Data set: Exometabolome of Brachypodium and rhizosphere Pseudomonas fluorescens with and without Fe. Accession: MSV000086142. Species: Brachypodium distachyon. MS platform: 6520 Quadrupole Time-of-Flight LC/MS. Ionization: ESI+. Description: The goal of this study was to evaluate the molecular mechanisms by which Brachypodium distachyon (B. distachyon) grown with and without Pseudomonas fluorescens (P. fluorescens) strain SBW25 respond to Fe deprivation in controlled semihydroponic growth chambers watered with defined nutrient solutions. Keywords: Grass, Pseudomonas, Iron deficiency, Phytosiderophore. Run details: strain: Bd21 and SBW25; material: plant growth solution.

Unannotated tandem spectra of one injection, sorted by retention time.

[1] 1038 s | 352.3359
VS (70-100%): [59.0310]
M (10-30%): [62.0104; 77.0407; 88.0198; 99.0608; 111.0571; 111.9782]
W (0-10%): [55.0551; 59.0718; 73.0441; 100.1374; 147.9131; 249.8564]

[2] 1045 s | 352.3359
VS (70-100%): [59.0304]
M (10-30%): [78.0430; 85.0449]
W (0-10%): [55.0546; 59.0628; 61.0102; 62.9899; 66.9191; 69.0712; 73.0441; 75.0852; 77.0401; 79.0186; 83.0870; 155.0057; 194.8100]

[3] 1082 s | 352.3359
VS (70-100%): [59.0303]
M (10-30%): [55.0542; 73.0471; 77.0415]
W (0-10%): [59.0629; 61.0129; 75.0705; 77.0032; 79.0351; 85.0452; 97.0664; 137.9826; 141.9006; 193.0120; 202.9977]

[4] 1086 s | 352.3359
VS (70-100%): [59.0317; 73.0473]
S (30-70%): [75.0247; 87.0615; 97.1015; 99.0598; 101.0799]
M (10-30%): [57.0705; 85.0986; 98.1060; 100.0665; 114.0794; 116.0938; 119.0892; 205.0513; 210.0331; 248.9849; 309.2955]

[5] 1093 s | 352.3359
VS (70-100%): [59.0310]
S (30-70%): [60.0329; 73.0457; 75.0251; 77.0404]
M (10-30%): [69.0672; 71.0302; 123.1155; 147.9512; 180.9543; 233.1280]
W (0-10%): [59.0628; 61.0262; 61.0859; 73.9526; 81.0404; 175.9485; 258.9691]

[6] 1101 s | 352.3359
VS (70-100%): [59.0306]
M (10-30%): [61.0081; 77.0416; 85.0474; 95.0853; 98.1040; 151.0271; 205.0542; 212.9751; 220.1172]
W (0-10%): [52.9083; 59.0633; 61.0262; 75.0233; 90.9838; 100.9665; 146.8553; 303.2024]

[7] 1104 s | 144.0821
VS (70-100%): [74.0403]
S (30-70%): [55.9339]
M (10-30%): [56.9644; 57.9342; 58.9950; 60.9859; 71.9293; 72.9380; 74.9333; 81.9595; 99.0247; 136.8967]
W (0-10%): [55.9662; 59.0146; 71.9629; 74.0775; 99.1044; 107.1032]

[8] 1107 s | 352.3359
VS (70-100%): [59.0304]
S (30-70%): [73.0467]
M (10-30%): [56.9638; 60.0316; 61.0261; 75.0425; 93.0361; 100.9669; 137.0582]
W (0-10%): [59.0526; 59.0638; 61.0088; 73.0820; 77.0020; 77.0390; 80.9801; 174.0280]

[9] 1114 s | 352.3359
VS (70-100%): [59.0307]
M (10-30%): [73.0459; 77.0406]
W (0-10%): [55.0554; 59.0632; 60.0337; 70.9572; 74.0454; 81.0703; 83.0829; 85.0435; 86.0466; 87.0423; 88.9506; 95.0867; 189.9869]

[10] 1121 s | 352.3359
VS (70-100%): [59.0305]
S (30-70%): [73.0461]
M (10-30%): [77.0407]
W (0-10%): [59.0523; 59.0631; 61.0085; 62.0115; 71.0100; 75.0234; 84.9590; 86.0429; 91.0567; 91.8814; 106.0706; 119.0479; 229.8357; 255.8255; 306.0094]

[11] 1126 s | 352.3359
VS (70-100%): [59.0308]
S (30-70%): [61.0273; 73.0456; 75.0257]
M (10-30%): [57.0147; 60.0296; 61.0105; 77.0400; 97.0459]
W (0-10%): [59.0636; 61.0614; 69.0676; 159.9214; 246.1301; 319.7074]

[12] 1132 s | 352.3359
VS (70-100%): [59.0307]
M (10-30%): [60.0365; 61.0092; 73.0449; 77.0415]
W (0-10%): [59.0636; 75.0251; 81.0678; 111.0455; 140.0777; 163.0840; 173.0099; 193.0719; 251.0140; 273.0049]

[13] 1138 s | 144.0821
VS (70-100%): [72.9363; 75.0253; 99.0238]
S (30-70%): [55.9337; 56.9636; 58.9314; 59.0316; 59.9300; 62.0056; 70.9952; 74.0408; 91.0476; 92.0501; 93.0359; 95.0142]
M (10-30%): [65.0357; 76.0956; 90.8606]

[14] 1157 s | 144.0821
VS (70-100%): [74.0411]
S (30-70%): [51.9395; 57.0133; 57.0511; 57.9335; 58.9930; 59.0254; 60.9359; 63.0186; 75.0227; 76.0227; 79.0626; 99.0254]
M (10-30%): [61.0079; 63.0571; 72.0311; 77.0352; 129.0202]

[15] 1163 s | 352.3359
VS (70-100%): [59.0298]
S (30-70%): [73.0459; 99.0607]
M (10-30%): [60.0338; 67.0528; 69.0694; 74.0434; 75.0243; 77.0197; 85.0468; 87.0623; 93.0375; 129.1048; 130.1079; 235.0621; 270.0917; 281.0429; 307.0666]

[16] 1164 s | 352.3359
VS (70-100%): [59.0305]
M (10-30%): [59.0453; 60.0309]
W (0-10%): [56.9660; 59.0633; 61.0290; 73.0463; 75.0236; 77.0414; 80.0228; 85.0266; 87.0617; 105.0658; 111.0450; 121.0076; 136.8965; 173.0230; 274.8476]

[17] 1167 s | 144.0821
VS (70-100%): [74.0412]
S (30-70%): [75.0242]
M (10-30%): [60.9969; 69.0718; 93.0340; 98.0404; 99.0222]
W (0-10%): [58.0251; 69.1004; 74.0891]

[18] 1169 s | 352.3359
VS (70-100%): [59.0311]
S (30-70%): [73.0455]
M (10-30%): [60.0303; 61.0097; 75.0243; 79.0155; 80.0224; 95.0264; 96.0452; 145.0269; 175.0173; 221.1221; 255.0965; 337.1330]
W (0-10%): [57.0681; 112.9862; 205.0206; 315.7269]

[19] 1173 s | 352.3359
VS (70-100%): [59.0309]
M (10-30%): [61.0278; 73.0453]
W (0-10%): [56.9642; 59.0631; 60.0299; 79.0355; 91.0550; 97.0990; 101.0579; 107.0468; 155.0270; 191.0329; 210.8492]

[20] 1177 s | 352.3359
VS (70-100%): [59.0304; 73.0454]
S (30-70%): [97.1008]
M (10-30%): [75.0270; 77.0212; 77.0397; 93.0348; 94.0390; 99.0601; 111.1134; 113.0747; 127.0913; 142.1086; 157.1363; 215.0980; 255.2421; 280.0919; 324.0381]

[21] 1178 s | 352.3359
VS (70-100%): [59.0303]
S (30-70%): [60.0293]
M (10-30%): [55.0550; 71.0857; 73.0453; 74.0462; 90.9465; 99.0624; 111.0470; 173.0602; 187.0962; 194.0594; 218.9634]
W (0-10%): [59.0536; 59.0635; 133.9881; 196.9454; 220.1046]

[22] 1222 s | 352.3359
VS (70-100%): [59.0311]
M (10-30%): [58.9955; 73.0474; 73.0633; 86.1029; 91.0559; 120.0099; 134.0663; 137.0934; 152.0417; 192.0753]
W (0-10%): [59.0527; 59.0632; 91.0954; 125.0669; 162.0515; 207.2219; 220.0718]

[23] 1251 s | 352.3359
VS (70-100%): [59.0301; 75.0261; 77.0424]
S (30-70%): [55.9338; 61.0096; 69.0727; 73.0459; 79.0029; 84.0428; 85.0624; 91.0569; 110.0713; 152.0581; 185.1021; 213.0143; 220.8785; 238.0883; 240.0640]

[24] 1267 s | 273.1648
VS (70-100%): [87.0433; 99.9747; 119.0489; 131.0493; 134.0701; 139.0045; 153.0675; 154.0607; 201.9851]
S (30-70%): [110.9025; 229.7566; 231.1870]
M (10-30%): [111.0775; 128.8591; 131.0943; 162.1354; 201.0433]
W (0-10%): [221.7619]

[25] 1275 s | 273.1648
VS (70-100%): [273.1653]
M (10-30%): [56.9640; 67.0532; 109.0640; 124.9663; 137.0584; 199.0011]
W (0-10%): [92.0568; 109.0942; 135.1721; 137.0950; 165.0614; 199.0425; 214.1119; 227.2827; 229.1898; 243.1336; 255.1518]

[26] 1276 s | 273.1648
VS (70-100%): [72.9354; 90.0452; 172.0739]
S (30-70%): [186.0216]
W (0-10%): [72.9600; 72.9733; 73.0267; 90.0759; 90.0870; 172.1297; 191.0481; 212.9691]

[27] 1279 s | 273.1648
VS (70-100%): [273.1642]
M (10-30%): [109.0987; 166.0685; 167.1114; 260.0496; 271.0995]
W (0-10%): [59.0280; 119.9593; 161.1453; 207.9228; 216.0949; 216.7761; 231.0724; 271.1479; 271.1810]

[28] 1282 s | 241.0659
VS (70-100%): [56.9392; 71.9501; 87.9816; 97.0620; 167.0594]
S (30-70%): [55.0524; 149.0918; 193.1197; 224.0800]
M (10-30%): [111.0997]
W (0-10%): [71.9879; 88.0135; 88.0366; 162.1125; 176.0531; 214.2662; 219.9181; 228.1424]

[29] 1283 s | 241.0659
VS (70-100%): [71.0498; 77.0039; 108.9560; 121.9546; 132.9048; 141.0676; 165.0685]
S (30-70%): [77.0355; 153.9356]
M (10-30%): [71.0835; 71.0956; 132.9514]
W (0-10%): [77.0626; 77.1080; 108.9884; 141.1169; 165.1230; 173.2054]

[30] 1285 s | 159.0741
VS (70-100%): [59.0308]
M (10-30%): [53.0393; 56.9642; 60.9582; 61.9796; 71.9500; 72.9366; 77.0384; 91.0510; 104.0472]
W (0-10%): [59.0632; 60.0280; 60.9174; 96.9903; 97.8893; 100.0230; 131.0469; 151.0246]

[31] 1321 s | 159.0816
VS (70-100%): [59.0310]
M (10-30%): [56.9649; 57.0150; 58.9932; 61.0091; 65.0389; 70.9921; 71.9273; 72.9343; 75.0260; 86.0481; 100.0287]
W (0-10%): [57.0514; 59.0631; 93.1180; 102.1046; 130.0031; 151.1985]

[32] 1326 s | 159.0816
VS (70-100%): [59.0304; 89.0414]
M (10-30%): [71.9521; 73.0483; 75.0259; 90.0455; 91.0518; 93.0382; 99.0224; 105.0681; 107.0513; 143.0051; 144.0517; 159.0828]
W (0-10%): [59.0627; 73.0817; 89.0805; 115.8766]

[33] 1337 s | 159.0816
VS (70-100%): [59.0300; 77.0396]
S (30-70%): [61.0269]
M (10-30%): [56.9631; 62.9805; 89.0370; 93.0355; 96.9935; 99.0232; 121.0607]
W (0-10%): [59.0731; 61.0481; 77.0638; 77.0760]

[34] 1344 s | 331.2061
VS (70-100%): [81.0706; 93.0688; 136.0036; 152.0137; 152.0573; 165.0513; 200.0738; 211.0011; 241.0213]
S (30-70%): [226.1113; 249.7704]
M (10-30%): [81.0958; 166.2131; 203.7878; 314.7605]
W (0-10%): [81.1092; 136.0560; 241.0612]

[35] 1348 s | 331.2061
VS (70-100%): [83.9778; 109.0981; 128.9836; 229.0796; 234.0695]
S (30-70%): [71.9488; 133.0049; 158.1505; 159.1597; 187.1403; 220.7441]
M (10-30%): [84.0147; 92.9831; 94.9202; 109.1300; 155.9036; 254.1380; 312.0827]

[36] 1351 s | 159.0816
VS (70-100%): [59.0303]
M (10-30%): [55.9336; 61.0093; 61.0287; 77.0402; 91.0515; 117.0570; 127.0452]
W (0-10%): [59.0643; 62.9885; 69.0982; 96.0413; 121.1087; 128.0572]

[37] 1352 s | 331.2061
VS (70-100%): [55.0525; 81.0675; 117.0677; 132.9541; 132.9979; 141.0888; 167.0667; 227.9242; 235.0669]
S (30-70%): [236.0959; 243.8279; 250.8522]
M (10-30%): [133.0435; 141.1825; 234.0623; 243.2430]
W (0-10%): [133.0716; 141.1577]

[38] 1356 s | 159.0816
VS (70-100%): [59.0306]
M (10-30%): [89.0393; 107.0512]
W (0-10%): [55.9332; 56.9658; 57.0152; 58.9953; 59.0630; 61.0127; 71.9485; 75.0242; 76.0234; 94.0364; 113.9608; 115.0044; 128.0606]

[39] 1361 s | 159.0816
VS (70-100%): [89.0403]
S (30-70%): [107.0504]
M (10-30%): [56.9626; 59.0301; 77.0410; 84.9575; 93.0364; 99.0249; 117.0676; 146.0702; 147.0379]
W (0-10%): [89.0798; 89.0965; 107.1181; 108.0772; 133.1638; 159.0785]

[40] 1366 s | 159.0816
VS (70-100%): [89.0407]
S (30-70%): [59.0312]
M (10-30%): [77.0435; 99.0226; 107.0513]
W (0-10%): [60.0350; 61.0871; 75.0249; 79.0546; 89.0826; 91.0363; 97.9656; 101.0408; 105.0320; 129.0659; 155.0439; 155.8954; 159.0786]

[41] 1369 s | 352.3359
VS (70-100%): [59.0301]
S (30-70%): [73.0466]
M (10-30%): [58.0733; 60.0327; 62.9902; 69.0426; 72.9381; 75.0251; 77.0419; 121.0649; 123.0792; 141.9549; 146.0584; 165.0862; 232.0083; 267.1569; 279.0190; 282.1334]

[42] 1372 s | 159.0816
VS (70-100%): [59.0301]
M (10-30%): [54.9989; 61.0096; 75.0255; 89.0393; 105.0549]
W (0-10%): [56.9628; 59.0629; 72.9377; 79.0197; 129.0633]

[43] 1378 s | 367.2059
VS (70-100%): [59.0487; 95.0478; 122.0331; 123.0757; 147.0986; 169.0467]
S (30-70%): [110.0675; 116.0673; 152.9746; 163.1998; 236.0922; 349.3678]
M (10-30%): [132.0311; 190.0313; 216.1613; 239.8408; 304.0430; 316.2049]

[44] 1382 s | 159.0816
VS (70-100%): [89.0408]
S (30-70%): [59.0303]
M (10-30%): [90.0433; 107.0514]
W (0-10%): [60.0286; 61.0084; 75.0257; 77.0400; 91.0348; 96.9960; 99.0230; 107.0113; 113.9595; 114.0456; 118.0728; 121.0327; 142.0714; 147.9771]

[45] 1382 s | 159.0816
VS (70-100%): [59.0303]
M (10-30%): [58.9961; 60.0305; 75.0256; 77.0398; 89.0382; 96.9914; 102.0439; 139.0522]
W (0-10%): [57.0830; 59.0633; 99.9934; 136.9649]

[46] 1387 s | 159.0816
VS (70-100%): [59.0300; 89.0408]
S (30-70%): [107.0511]
M (10-30%): [75.0268; 91.0535; 99.0423]
W (0-10%): [56.9626; 77.0403; 79.0032; 87.0453; 89.0801; 99.0231; 106.0708; 107.9834; 111.9371; 131.0489; 133.0979; 159.0789]

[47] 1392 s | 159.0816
VS (70-100%): [89.0408]
S (30-70%): [59.0312]
M (10-30%): [93.0367; 99.0412; 107.0507; 159.0815]
W (0-10%): [59.0628; 72.9363; 75.0256; 77.0433; 89.0802; 89.8788; 90.0442; 93.1242; 106.0714; 131.0831; 133.0618]

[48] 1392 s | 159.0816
VS (70-100%): [59.0308]
S (30-70%): [77.0398]
M (10-30%): [57.0154; 63.0212; 95.0501]
W (0-10%): [54.9965; 58.0663; 59.0634; 59.9719; 60.0294; 61.0076; 62.9875; 76.0229; 77.0629; 77.0826; 107.0501; 117.0648; 118.0605]

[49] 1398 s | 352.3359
VS (70-100%): [59.0300]
M (10-30%): [61.0097; 73.0455; 93.0337]
W (0-10%): [57.0135; 57.0291; 59.0628; 60.0286; 95.0522; 99.0589; 107.0869; 121.0834; 139.0065; 214.1196; 227.0223; 273.1652]

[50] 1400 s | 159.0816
VS (70-100%): [59.0305; 89.0405]
S (30-70%): [77.0412]
M (10-30%): [57.0321; 61.0103; 75.0247; 90.0417; 99.0447; 107.0474; 133.0651; 143.0485; 145.0253]
W (0-10%): [59.0642; 72.9351; 88.8977; 89.0804; 90.0153; 139.9465]

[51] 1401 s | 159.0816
VS (70-100%): [59.0299]
M (10-30%): [56.9638; 59.0458; 61.0099; 77.0402; 117.0562; 129.0656; 146.0552]
W (0-10%): [59.0632; 59.0902; 59.9212; 60.0758; 72.9362]

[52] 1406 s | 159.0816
VS (70-100%): [89.0408]
S (30-70%): [56.9640; 59.0309; 90.0432; 107.0499]
M (10-30%): [91.0184; 99.0431; 113.0578; 115.0506; 117.0675; 146.0836]
W (0-10%): [59.0734; 88.0173; 89.0875; 89.1099; 118.0375; 119.0820; 144.0888]

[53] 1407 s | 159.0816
VS (70-100%): [59.0304]
S (30-70%): [56.9634; 77.0400]
M (10-30%): [65.0368; 72.9349; 77.0227; 103.0514; 128.0600; 145.0631]
W (0-10%): [59.0632; 60.0313; 75.0236; 77.0672; 105.0675; 124.9101; 150.1456]

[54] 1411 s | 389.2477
VS (70-100%): [56.9639; 150.0227]
S (30-70%): [71.0512; 73.0625; 226.9006; 367.9084; 378.3221]
M (10-30%): [71.0948; 144.0531; 256.1595; 389.2502]
W (0-10%): [57.0001; 83.8671; 166.0578; 226.9316; 256.8340; 298.0298; 358.6537]

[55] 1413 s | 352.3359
VS (70-100%): [59.0299]
S (30-70%): [73.0455]
M (10-30%): [61.0096; 75.0241; 87.0609; 98.9736; 99.0615; 100.0653; 101.0779; 109.0662; 111.1131; 113.0582; 126.9433; 127.0912; 132.9865; 191.0300; 201.0503; 293.1107]

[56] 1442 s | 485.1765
VS (70-100%): [485.1786]
M (10-30%): [169.0476; 297.1089; 299.0871; 301.1047; 313.1046; 453.1464]
W (0-10%): [95.0473; 109.0453; 154.0238; 185.8838; 237.1103; 254.0524; 267.0672; 267.0880; 269.0772; 312.0923; 323.0182]

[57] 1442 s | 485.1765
VS (70-100%): [169.0472; 239.0693; 240.0779; 252.0754; 286.1093]
S (30-70%): [137.0568; 138.0647; 145.0650; 195.0784; 209.0587; 271.0889; 274.0485; 281.1154; 283.1285; 301.0812; 307.0938; 332.0664; 360.0876]

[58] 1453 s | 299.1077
VS (70-100%): [88.0734; 107.0843; 156.9056; 181.0143; 183.0774; 227.0936; 272.1231; 299.1104]
S (30-70%): [192.0083; 195.9254; 256.9968; 257.3059]
M (10-30%): [56.9614; 257.9872]
W (0-10%): [121.1584; 156.9297; 181.0420; 183.1517]

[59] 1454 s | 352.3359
VS (70-100%): [59.0303; 73.0457]
M (10-30%): [57.0681; 60.0309; 75.0249; 83.0836; 87.0621; 97.0994; 103.0723; 105.0716; 114.9506; 115.0947; 130.0719; 167.1050; 175.0266; 189.0863; 276.0757; 281.0770]

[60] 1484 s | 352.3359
VS (70-100%): [59.0302]
S (30-70%): [73.0457; 77.0407]
M (10-30%): [55.0527; 60.0312; 61.0090; 97.0658; 99.0770; 120.0872; 121.0766; 180.0987; 262.9234]
W (0-10%): [59.0629; 61.0245; 143.1193; 166.9870; 229.0730; 344.4269]

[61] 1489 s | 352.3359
VS (70-100%): [59.0313; 73.0464]
S (30-70%): [75.0249; 143.1238]
M (10-30%): [71.0834; 74.0460; 76.0235; 77.0418; 87.0616; 97.0992; 99.0609; 125.9846; 133.0979; 147.0419; 155.0651; 211.1313; 231.2110; 293.1163]

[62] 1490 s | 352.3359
VS (70-100%): [59.0311]
M (10-30%): [57.0708; 61.0103; 73.0449; 75.0235; 78.0394; 79.0232; 87.0638; 91.0566; 107.0830; 123.0758; 152.0480; 163.9984; 170.0560; 280.2052; 283.0705]
W (0-10%): [100.1153; 156.0890]

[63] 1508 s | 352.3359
VS (70-100%): [59.0308]
M (10-30%): [60.0312; 77.0424]
W (0-10%): [53.0380; 56.9634; 59.0647; 61.0103; 61.0261; 62.0119; 73.0444; 75.0243; 85.0451; 93.0361; 100.9698; 125.0723; 148.8791; 163.8678; 242.0765]

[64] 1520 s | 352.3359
VS (70-100%): [59.0305; 73.0470]
S (30-70%): [61.0098; 75.0250]
M (10-30%): [69.0672; 77.0399; 87.0603; 89.0562; 91.0568; 97.0460; 116.0607; 133.1020; 196.0057; 227.7614; 267.1517; 293.1337; 299.1614; 322.0934]

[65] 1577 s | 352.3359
VS (70-100%): [59.0308]
M (10-30%): [101.0785; 103.0741; 123.0386; 280.9936]
W (0-10%): [81.0665; 83.0834; 87.0612; 105.0726; 126.1355; 147.1210; 158.1416; 159.0806; 179.0309; 193.1606; 214.8812; 295.1986; 311.3111]

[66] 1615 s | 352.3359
VS (70-100%): [59.0305]
M (10-30%): [73.0456; 75.0256; 123.0787]
W (0-10%): [55.0527; 59.0633; 60.0287; 60.9149; 61.0111; 77.0432; 78.0394; 94.0630; 99.0619; 107.0496; 123.0388; 145.0988; 168.0905; 260.1582]

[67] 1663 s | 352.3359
VS (70-100%): [59.0310]
S (30-70%): [73.0456]
M (10-30%): [75.0260; 77.0408; 96.9204]
W (0-10%): [59.0696; 69.0704; 71.9497; 93.0338; 97.0443; 106.0618; 118.9395; 121.0994; 123.0402; 124.0790; 200.1414; 215.0806; 320.2342]

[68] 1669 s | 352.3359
VS (70-100%): [59.0308]
M (10-30%): [61.0085; 73.0462]
W (0-10%): [57.0695; 59.0631; 69.0706; 75.0284; 77.0398; 83.0863; 107.0828; 135.1141; 137.0943; 148.0631; 159.0314; 161.0681; 170.9419; 259.1453; 335.6917]

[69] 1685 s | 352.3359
VS (70-100%): [59.0304]
M (10-30%): [73.0451; 95.0832]
W (0-10%): [55.0548; 59.0635; 60.0315; 73.0265; 75.0236; 79.0223; 80.0573; 83.0828; 87.0631; 100.0615; 109.0979; 110.1014; 123.0778; 308.1600; 335.1584]

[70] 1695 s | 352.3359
VS (70-100%): [59.0316]
S (30-70%): [73.0461; 123.0793]
M (10-30%): [55.0524; 57.0687; 59.0736; 72.9582; 75.0419; 77.0411]
W (0-10%): [69.0682; 73.0820; 83.0781; 123.1254; 235.7844; 267.1622; 332.3381]

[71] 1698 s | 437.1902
VS (70-100%): [121.1541; 386.9011]
M (10-30%): [245.7474]

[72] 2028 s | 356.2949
VS (70-100%): [62.9897]
S (30-70%): [57.0693; 97.0451; 101.0414]
M (10-30%): [61.0099; 77.0059; 78.9847; 83.0827; 95.0155; 95.0832; 96.9185; 97.0987; 99.0249; 103.0197; 107.0833; 113.0254; 113.0578; 149.1340]

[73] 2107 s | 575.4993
VS (70-100%): [575.5007]
M (10-30%): [55.0541; 83.0849; 95.0866; 99.0420; 109.0991; 110.1051; 111.1153; 115.0729; 153.1251; 265.2518; 403.3163]
W (0-10%): [97.0980; 121.0998; 179.1016; 195.1718; 457.3611; 517.2776]

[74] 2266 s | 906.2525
VS (70-100%): [429.0854; 906.2498]
S (30-70%): [355.0678; 356.0665]
M (10-30%): [221.0816; 281.0475; 295.1007; 357.0681; 430.0889; 431.0829; 503.0994]
W (0-10%): [282.0479; 297.0985; 343.0087; 419.2013; 429.1959; 651.1429; 892.2223]
